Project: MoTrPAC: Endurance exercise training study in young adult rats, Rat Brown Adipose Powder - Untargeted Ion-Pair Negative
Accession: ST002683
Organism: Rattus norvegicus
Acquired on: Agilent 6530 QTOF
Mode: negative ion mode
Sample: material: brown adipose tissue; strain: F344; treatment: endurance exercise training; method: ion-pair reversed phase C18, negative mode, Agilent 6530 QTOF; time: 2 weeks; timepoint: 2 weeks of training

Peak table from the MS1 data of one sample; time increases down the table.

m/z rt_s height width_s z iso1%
100.930 870 2.2e3 29 - -
794.923 871 5.2e3 4 - -
132.919 871 4.5e3 35 - -
494.314 871 3.8e3 34 - -
309.144 871 3.1e3 7 - -
1014.000 871 2.8e3 35 - -
899.983 871 2.0e3 10 - -
1066.276 872 5.0e3 5 1 43
1018.003 872 2.4e3 39 - -
1191.010 872 2.1e3 16 - -
388.232 873 6.7e3 5 - -
291.186 873 3.0e3 5 - -
564.295 874 6.0e3 5 - -
389.294 874 5.3e3 40 - -
316.910 874 4.8e3 17 - -
489.349 874 4.5e3 11 - -
998.252 874 2.9e3 5 - -
1068.292 874 2.7e3 7 - -
497.297 874 2.3e3 19 - -
611.362 875 8.2e3 10 1 38
581.313 875 5.4e3 5 - -
974.257 875 5.4e3 9 1 48
283.230 875 4.1e3 4 - -
1160.915 875 2.9e3 14 - -
1126.005 875 2.7e3 17 - -
1108.105 875 2.5e3 7 1 49
283.252 875 2.1e3 23 - -
768.209 876 8.2e3 4 - -
592.308 876 4.7e3 4 - -
853.185 876 4.4e3 6 1 37
938.157 876 4.1e3 4 - -
1023.133 876 2.6e3 5 - -
905.985 877 8.0e3 10 - -
991.984 877 2.4e3 16 - -
565.311 877 2.4e3 6 - -
822.010 877 2.4e3 8 - -
996.000 877 2.2e3 8 - -
519.258 877 2.0e3 4 - -
505.331 878 8.9e3 6 1 29
227.194 878 7.6e3 5 - -
497.286 878 4.4e3 4 - -
754.500 878 4.3e3 6 - -
746.452 878 3.5e3 4 - -
280.153 878 3.1e3 15 - -
527.309 878 2.7e3 6 - -
937.380 878 2.4e3 4 - -
577.362 879 9.9e3 10 1 22
314.162 879 6.0e3 8 - -
398.137 879 5.6e3 10 - -
844.926 879 5.2e3 4 - -
825.538 879 3.0e3 7 - -
570.312 879 3.0e3 18 1 45
644.313 879 2.3e3 8 - -
631.293 879 2.2e3 12 - -
907.996 879 2.2e3 18 - -
143.987 879 2.1e3 29 - -
821.016 880 1.0e4 7 - -
557.414 880 6.7e3 5 1 48
737.041 880 3.0e3 11 1 61
554.440 880 2.8e3 4 - -
1140.021 880 2.1e3 13 - -
353.192 881 1.0e4 5 - -
990.968 881 4.9e3 15 - -
1156.162 881 2.3e3 8 1 42
906.985 881 2.3e3 13 - -
808.580 882 9.8e3 7 1 64
900.237 882 9.3e3 9 1 48
680.252 882 5.7e3 6 - -
1070.190 882 5.5e3 7 - -
1020.307 882 4.5e3 7 1 59
735.398 882 3.0e3 4 - -
986.214 882 3.0e3 8 - -
979.462 882 2.8e3 5 1 66
565.319 882 2.5e3 7 - -
393.163 883 9.8e3 7 1 22
824.534 883 7.3e3 7 - -
603.292 883 7.1e3 5 1 27
498.252 883 4.7e3 4 - -
1064.433 883 3.2e3 7 1 60
632.276 883 2.1e3 11 - -
283.258 883 2.0e3 7 - -
481.247 884 7.8e3 4 - -
540.306 884 4.2e3 8 - -
489.355 884 3.5e3 7 - -
402.283 886 2.6e3 47 - -
701.292 887 1.1e4 4 - -
967.461 887 2.2e3 5 - -
522.303 888 8.8e3 5 1 29
401.899 888 4.4e3 7 - -
494.299 888 4.3e3 27 - -
896.339 888 4.1e3 6 - -
489.367 888 4.0e3 8 - -
894.946 888 3.7e3 5 - -
561.357 888 3.2e3 25 1 33
1046.346 888 3.0e3 8 - -
253.217 888 2.4e3 5 - -
945.480 888 2.3e3 5 - -
382.130 888 2.1e3 13 - -
850.220 889 7.3e3 4 - -
557.427 889 7.1e3 8 - -
